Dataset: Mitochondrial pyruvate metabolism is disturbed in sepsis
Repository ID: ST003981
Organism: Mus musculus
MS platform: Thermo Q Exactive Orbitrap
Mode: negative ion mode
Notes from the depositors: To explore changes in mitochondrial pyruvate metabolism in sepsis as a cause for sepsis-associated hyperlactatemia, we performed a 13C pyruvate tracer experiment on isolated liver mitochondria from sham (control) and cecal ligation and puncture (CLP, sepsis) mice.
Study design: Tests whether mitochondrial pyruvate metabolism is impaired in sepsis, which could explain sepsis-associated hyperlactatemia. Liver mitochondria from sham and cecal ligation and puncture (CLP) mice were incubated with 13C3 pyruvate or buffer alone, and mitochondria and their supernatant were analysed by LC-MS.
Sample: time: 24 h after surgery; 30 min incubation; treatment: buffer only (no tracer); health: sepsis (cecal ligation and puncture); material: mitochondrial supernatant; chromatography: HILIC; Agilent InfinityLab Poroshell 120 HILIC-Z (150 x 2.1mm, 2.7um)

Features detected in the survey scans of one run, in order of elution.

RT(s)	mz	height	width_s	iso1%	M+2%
1856	486.427	3.9e5	36	-	-
1856	130.944	9.0e6	5	-	-
1856	471.380	8.0e5	26	-	-
1856	225.197	5.5e5	15	-	-
1857	382.342	3.5e5	13	-	-
1857	439.353	3.7e5	27	-	-
1858	254.220	8.7e5	13	-	-
1858	448.317	7.8e5	13	-	-
1858	442.364	6.3e5	13	-	-
1858	299.258	4.0e5	15	-	-
1859	402.340	4.6e5	20	-	-
1860	481.400	4.7e5	31	-	-
1860	253.216	5.1e6	14	-	-
1860	401.337	1.7e6	22	-	-
1860	312.253	5.4e5	27	-	-
1861	397.306	1.3e6	17	27	-
1861	384.172	4.8e5	98	-	-
1861	469.400	4.3e5	14	-	-
1861	414.285	4.0e5	14	-	-
1862	405.303	7.0e6	331	-	-
1862	314.269	6.5e5	13	-	-
1862	323.269	4.1e5	20	-	-
1862	372.274	3.5e5	24	-	-
1862	455.348	1.1e6	17	27	-
1862	379.331	2.9e5	21	-	-
1863	147.030	3.3e5	5	-	-
1863	388.295	6.4e5	14	-	-
1864	383.173	4.7e6	123	10	10
1864	323.152	1.0e6	87	-	-
1866	147.030	3.7e5	5	-	-
1866	317.210	3.5e5	23	-	-
1868	376.320	7.5e5	16	29	-
1868	484.375	3.1e5	35	-	-
1868	528.474	1.1e6	54	-	-
1869	125.097	5.8e5	16	-	-
1870	476.277	7.3e5	40	26	-
1871	254.248	4.4e6	13	16	-
1871	429.396	8.5e5	13	-	-
1871	130.944	9.2e6	7	-	-
1872	564.475	4.7e5	15	-	-
1872	529.478	3.3e5	36	-	-
1872	432.384	3.2e5	32	-	-
1872	556.386	1.1e6	15	35	-
1873	241.217	3.9e6	14	17	-
1873	439.317	1.5e6	18	-	-
1875	454.353	6.6e5	13	-	-
1875	440.320	3.6e5	17	-	-
1875	554.418	3.2e5	14	-	-
1875	550.458	3.1e5	17	-	-
1876	303.231	4.2e5	12	-	-
1876	147.030	3.7e5	10	-	-
1877	130.944	9.4e6	4	-	-
1877	269.259	6.4e5	13	-	-
1877	447.343	5.2e5	13	-	-
1877	399.358	3.7e5	26	-	-
1878	842.585	8.2e5	20	-	-
1878	445.363	4.0e5	52	-	-
1878	357.310	3.6e5	24	-	-
1878	436.353	3.5e5	13	-	-
1878	130.944	9.0e6	6	-	-
1879	472.375	4.4e5	29	-	-
1879	425.337	2.4e6	14	25	-
1879	467.348	1.2e6	36	30	-
1879	339.325	4.5e5	45	-	-
1881	387.321	6.1e6	17	23	-
1881	339.299	2.4e6	14	-	-
1881	267.243	2.4e6	17	17	-
1881	443.348	9.4e5	64	-	-
1881	327.300	6.3e5	18	-	-
1882	279.232	1.0e7	13	20	-
1882	338.287	5.7e5	27	-	-
1882	373.305	4.4e5	51	-	-
1882	542.417	2.9e5	28	-	-
1882	170.118	3.4e6	18	11	-
1882	493.364	1.5e6	12	29	-
1882	341.279	8.2e5	13	-	-
1883	411.321	8.4e5	18	-	-
1883	340.303	4.7e5	16	-	-
1883	147.030	3.4e5	5	-	-
1884	337.284	2.7e6	26	-	-
1884	556.433	1.2e6	17	36	-
1884	842.586	7.0e5	7	-	-
1885	212.080	4.2e5	18	-	-
1885	381.310	3.2e5	16	-	-
1885	196.170	5.7e5	22	-	-
1885	147.030	4.4e5	19	-	-
1886	510.427	2.9e5	26	-	-
1886	532.388	5.2e5	16	-	-
1887	462.333	9.9e5	13	-	-
1887	408.310	3.9e5	16	-	-
1887	469.437	7.3e5	12	33	-
1887	396.310	3.0e5	16	-	-
1888	402.311	7.3e5	13	-	-
1889	842.586	8.0e5	4	-	-
1890	212.070	6.5e5	25	-	-
1890	369.274	7.8e5	16	22	-
1891	87.009	2.3e6	8	-	-
1891	212.080	4.1e5	10	-	-
1892	842.585	8.6e5	2	-	-
1892	403.316	3.3e5	24	-	-
1893	457.363	3.2e6	54	27	-
1893	326.268	2.9e6	18	22	-
1893	386.289	1.8e6	18	25	-
1893	433.319	4.5e5	27	-	-
1893	525.427	3.3e5	21	-	-
1893	540.401	3.0e5	37	-	-
1894	430.364	6.7e5	16	27	-
1894	283.238	1.0e6	15	20	-
1894	465.405	3.4e5	22	-	-
1896	469.364	2.4e6	22	29	-
1896	424.342	1.8e6	16	-	-
1896	378.336	6.2e6	16	25	4
1896	414.313	6.8e5	16	-	-
1896	578.490	5.0e5	43	38	-
1897	267.232	3.7e5	17	-	-
1898	842.586	9.7e5	9	-	-
1898	425.345	5.1e5	14	-	-
1898	354.310	4.4e5	15	-	-
1898	509.360	3.4e5	21	-	-
1898	367.295	3.0e5	22	-	-
1899	440.364	1.3e6	16	-	-
1901	481.400	1.2e6	14	28	-
1901	388.305	3.0e5	21	-	-
1901	220.206	4.0e5	14	-	-
1902	410.326	3.2e5	14	-	-
1902	427.317	3.1e5	21	-	-
1902	455.384	7.7e6	13	27	4
1902	238.217	6.2e5	14	-	-
1902	431.340	3.2e5	25	-	-
1903	414.332	7.0e5	14	36	-
1903	460.382	3.7e5	20	-	-
1903	500.406	3.5e5	32	-	-
1904	413.289	3.3e5	13	-	-
1904	470.396	4.3e5	14	-	-
1904	314.268	3.7e5	21	-	-
1905	695.311	1.4e6	11	46	11
1905	583.352	5.4e5	244	32	-
1906	483.416	3.9e5	18	-	-
1906	147.030	3.6e5	3	-	-
1906	459.379	1.3e6	26	-	-
1907	346.284	4.3e5	234	-	-
1908	842.586	1.0e6	14	-	-
1908	147.030	3.3e5	4	-	-
1908	736.491	3.3e5	83	-	-
1908	393.347	2.5e6	26	-	-
1908	634.578	5.5e5	10	40	-
1908	413.373	4.5e5	19	-	-
1909	701.593	3.2e5	11	53	-
1909	355.294	4.5e6	14	22	-
1909	112.002	5.7e5	327	-	-
1909	741.526	5.3e5	109	-	-
1909	651.604	3.6e5	7	49	-
1909	414.357	2.9e5	11	-	-
1910	511.473	1.5e6	10	37	-
1910	152.035	4.8e5	549	-	-
1910	601.523	4.6e5	11	-	-
1910	587.508	1.0e6	11	46	-
1910	315.252	6.4e5	13	-	-
1910	1012.788	5.8e5	14	66	-
1911	257.239	2.7e6	14	6	-
1911	301.237	4.8e5	14	-	-
1911	447.343	4.0e5	13	-	-
1911	445.319	3.3e5	29	-	-
1912	255.226	1.6e6	14	14	-
1912	113.024	1.4e6	6	-	-
1912	212.070	5.9e5	66	-	-
1912	147.030	3.6e5	9	-	-
1914	909.545	3.6e5	41	-	-
1914	102.932	3.3e5	76	-	-
1914	255.221	3.1e5	11	-	-
1914	747.516	2.2e6	33	45	-
1914	113.024	1.3e6	10	-	-
1915	98.939	5.5e5	92	-	-
1916	486.390	1.0e6	23	-	-
1916	136.892	6.4e5	100	-	-
1916	255.242	4.3e5	13	-	-
1916	481.330	4.1e5	60	-	-
1916	434.327	3.4e5	14	-	-
1916	673.394	3.0e5	52	-	-
1916	440.348	4.1e5	16	-	-
1916	426.369	3.3e5	24	-	-
1917	455.421	9.7e5	13	27	-
1917	133.924	3.5e5	67	-	-
1918	147.030	3.6e5	12	-	-
1918	425.337	1.3e6	18	-	-
1919	487.394	3.1e5	16	-	-
1919	367.242	3.0e5	60	-	-
1921	439.317	1.8e6	15	28	-
1921	328.284	3.8e5	15	-	-
1921	509.432	4.5e5	30	-	-
1923	134.895	2.0e6	100	-	-
1923	481.400	1.3e6	16	-	-
1923	326.268	1.3e6	13	21	-
1923	473.359	8.2e5	18	30	-
1924	381.347	1.3e6	16	-	-
1924	365.341	8.1e5	39	-	-
1924	558.402	4.2e5	14	-	-
1924	417.324	3.5e5	16	-	-
1925	441.369	1.3e6	18	33	-
1925	482.404	4.2e5	14	-	-
1925	113.024	1.3e6	3	-	-
1925	528.438	4.6e5	75	34	-
1925	468.416	4.5e5	64	-	-
1925	100.926	3.9e5	93	-	-
1925	382.350	3.4e5	18	-	-
1925	452.337	2.9e5	22	-	-
1926	532.385	4.9e5	15	-	-
1927	492.380	3.5e5	23	-	-
1928	337.320	4.9e6	14	23	-
1929	281.247	7.1e6	15	22	2
1929	427.353	5.5e5	27	27	-
1930	397.342	6.6e5	18	35	-
1930	147.030	3.8e5	5	-	-
1930	595.305	3.4e5	20	-	-
1931	523.375	1.9e6	21	30	-
1931	539.370	7.4e5	20	-	-
1932	321.253	3.2e5	23	-	-
1933	113.024	1.3e6	3	-	-
1933	212.070	5.3e5	6	-	-
1934	531.474	5.7e5	18	39	-
1934	147.030	3.0e5	5	-	-
1936	401.337	1.0e6	47	-	-
1937	499.330	5.4e5	21	-	-
1937	456.416	3.4e5	32	-	-
1937	453.369	1.1e6	49	30	-
1939	394.350	7.9e5	14	-	-
1939	98.397	7.0e5	43	-	-
1940	568.506	7.1e5	13	-	-
1941	147.030	3.4e5	5	-	-
1942	417.332	9.8e5	16	22	-
1942	447.442	3.3e5	23	-	-
1943	887.552	3.5e6	49	21	-
1943	862.550	6.5e5	48	-	-
1943	98.397	4.0e5	42	-	-
1943	492.416	3.0e5	17	41	-
1944	75.009	1.3e6	23	-	-
1945	147.030	3.1e5	6	-	-
1946	396.310	3.0e5	39	-	-
1946	861.546	1.3e6	48	-	-
1948	463.327	1.1e6	244	-	-
1948	469.437	8.2e5	13	28	-
1948	269.247	1.1e6	27	24	-
1950	147.030	3.4e5	2	-	-
1950	473.395	4.1e5	43	-	-
1951	433.356	4.7e5	17	-	-
1951	457.400	1.0e7	18	29	4
1951	443.384	1.0e6	19	26	-
1951	299.269	8.6e5	20	21	-
1951	325.321	6.1e5	18	-	-
1952	536.443	5.9e5	16	-	-
1952	147.030	3.1e5	6	-	-
1954	98.061	5.1e5	23	-	-
1954	455.421	1.7e6	16	30	-
1954	113.024	1.3e6	11	-	-
1956	534.464	9.7e5	15	-	-
1956	469.400	1.5e6	16	-	-
1958	75.009	1.2e6	3	-	-
1958	329.198	7.3e5	17	-	-
1958	441.332	3.0e5	15	-	-
1958	353.315	4.4e6	15	23	-
1958	535.467	3.7e5	16	-	-
1959	391.287	8.9e6	24	-	-
1959	323.305	7.4e5	24	25	-
1959	470.404	4.8e5	14	-	-
1960	487.374	1.2e6	21	30	-
1961	147.030	3.2e5	3	-	-
1961	539.370	3.0e5	19	-	-
1961	383.326	4.7e5	22	29	-
1962	432.384	8.3e5	18	35	-
1962	341.315	7.6e5	16	29	-
1962	415.353	4.7e5	29	-	-
1963	540.365	5.1e5	20	28	-
1964	147.030	3.6e5	4	-	-
1965	113.024	1.2e6	6	-	-
1965	515.343	4.1e5	20	-	-
1965	482.432	2.9e5	42	-	-
1965	609.321	7.3e5	20	-	-
1965	454.353	4.1e5	29	-	-
1966	394.331	6.5e5	15	28	-
1968	212.070	5.4e5	13	-	-
1969	113.024	1.2e6	3	-	-
1970	513.346	1.1e6	24	32	-
1970	455.384	7.7e6	19	27	-
1970	537.390	4.6e6	24	35	7
1970	553.385	2.2e6	24	33	-
1971	395.363	5.7e6	16	27	4
1971	335.268	1.2e6	25	24	-
1972	431.340	9.6e5	13	24	29
1972	147.030	3.2e5	9	-	-
1973	75.009	1.3e6	25	-	-
1973	113.024	1.2e6	4	-	-
1973	378.336	8.2e5	19	27	-
1973	457.391	3.1e5	18	-	-
1973	446.357	3.0e5	116	-	-
1974	391.287	8.6e6	62	-	-
1974	438.358	3.0e6	20	30	-
1977	457.363	7.6e5	31	-	-
1977	465.405	5.0e5	14	-	-
1978	834.526	4.2e6	47	53	-
1978	890.588	1.1e6	213	-	-
1978	469.364	7.6e5	20	-	-
1981	568.506	5.4e5	14	41	-
1981	279.243	1.2e6	33	-	-
1982	425.393	3.0e5	19	-	-
1982	214.081	4.4e5	296	-	-
1984	424.389	1.1e6	22	-	-
1984	470.440	4.9e5	18	-	-
1984	484.411	3.6e5	29	-	-
1985	527.406	4.1e5	19	31	-
1986	147.030	3.6e5	13	-	-
1987	810.526	4.6e6	48	-	-
1988	818.579	3.2e6	274	21	-
1988	469.437	1.6e6	17	-	-
1989	283.263	6.3e6	3	-	-
1989	75.009	1.3e6	39	-	-
1989	113.024	1.2e6	20	-	-
1989	526.459	1.2e6	42	34	-
1989	445.353	1.1e6	157	-	-
1990	212.070	5.9e5	12	-	-
1991	492.405	8.3e5	17	36	-
1991	471.380	5.0e5	17	-	-
1991	411.358	4.2e5	17	31	-
1991	215.073	4.1e5	357	-	-
1992	811.530	2.3e6	46	29	-
1992	803.562	4.6e5	186	23	-
1992	147.030	3.4e5	6	-	-
1993	697.438	5.5e5	157	-	-
1993	832.568	3.0e5	107	-	-
1995	466.437	5.1e5	18	-	-
1995	889.576	2.9e5	176	-	-
1996	329.268	2.9e5	16	-	-
1997	773.532	9.6e5	36	49	13
1997	463.389	3.7e5	43	-	-
1998	523.411	3.8e5	48	-	-
1999	214.079	3.3e5	308	-	-
1999	113.024	1.2e6	7	-	-
1999	285.270	9.8e5	17	-	-
2000	283.255	4.4e5	17	-	-
2001	714.507	9.8e5	107	-	-
2002	486.390	4.9e5	19	29	-
2003	309.289	4.9e5	31	-	-
2005	130.944	7.9e6	6	-	-
2005	802.558	9.2e5	255	-	-
2005	790.557	3.0e5	72	-	-
2006	865.576	3.0e6	252	-	-
2006	891.591	6.2e5	207	-	-
2007	740.523	1.0e6	116	-	-
2007	90.734	8.8e5	197	-	-
2007	90.845	3.3e5	112	-	-
2007	789.525	6.9e5	85	30	-
2008	213.074	5.8e5	262	-	-
2008	369.347	5.8e5	27	27	-
2008	429.369	2.1e6	29	29	-
2008	345.281	2.1e6	259	-	-
2008	212.080	4.6e5	5	-	-
2009	715.510	4.4e5	104	-	-
2009	839.561	4.3e5	188	-	-
2011	147.030	4.0e5	25	-	-
2011	507.371	3.2e5	152	-	-
2011	161.045	3.2e6	54	-	-
2011	408.394	3.7e5	25	-	-
2011	491.359	3.6e5	105	-	-
2012	867.593	7.5e5	186	-	-
2012	712.491	2.9e5	87	41	-
2014	570.522	6.3e5	53	-	-
2015	841.576	4.2e6	238	-	-
2015	838.557	8.2e5	208	-	-
2015	719.317	4.1e5	40	-	-
2015	505.374	4.9e6	233	-	-
2015	509.432	7.6e5	26	33	-
2015	568.506	6.2e5	22	-	-
2016	763.510	1.3e6	85	-	-
2017	90.733	5.5e5	112	-	-
2018	312.289	4.4e5	40	-	-
2018	212.081	4.6e5	3	-	-
2019	765.526	7.6e5	83	-	-
2020	130.944	6.5e6	3	-	-
2022	115.921	1.0e7	3	-	-
2022	850.557	3.1e5	214	-	-
2022	761.580	2.9e5	80	-	-
2022	762.506	2.7e6	90	-	-
2023	887.562	5.8e5	38	84	-
2023	718.313	1.1e6	46	-	-
2026	840.573	8.5e6	237	-	-
2026	788.522	1.3e6	91	-	-
2026	75.009	1.2e6	6	-	-
2026	739.510	7.9e5	99	-	-
2026	212.069	5.8e5	12	-	-
2026	826.557	4.3e5	202	-	-
2026	147.030	3.8e5	4	-	-
2027	130.944	6.2e6	6	-	-
2027	864.573	5.6e6	265	-	-
2027	506.378	1.4e6	236	-	-
2027	866.587	1.3e6	184	-	-
2027	452.385	8.1e5	32	30	-
2027	392.363	4.7e5	32	30	-
2029	814.558	1.4e6	116	-	-
2029	492.405	7.3e5	21	32	-
2032	564.475	7.4e5	40	-	-
2033	514.459	6.8e5	62	31	-
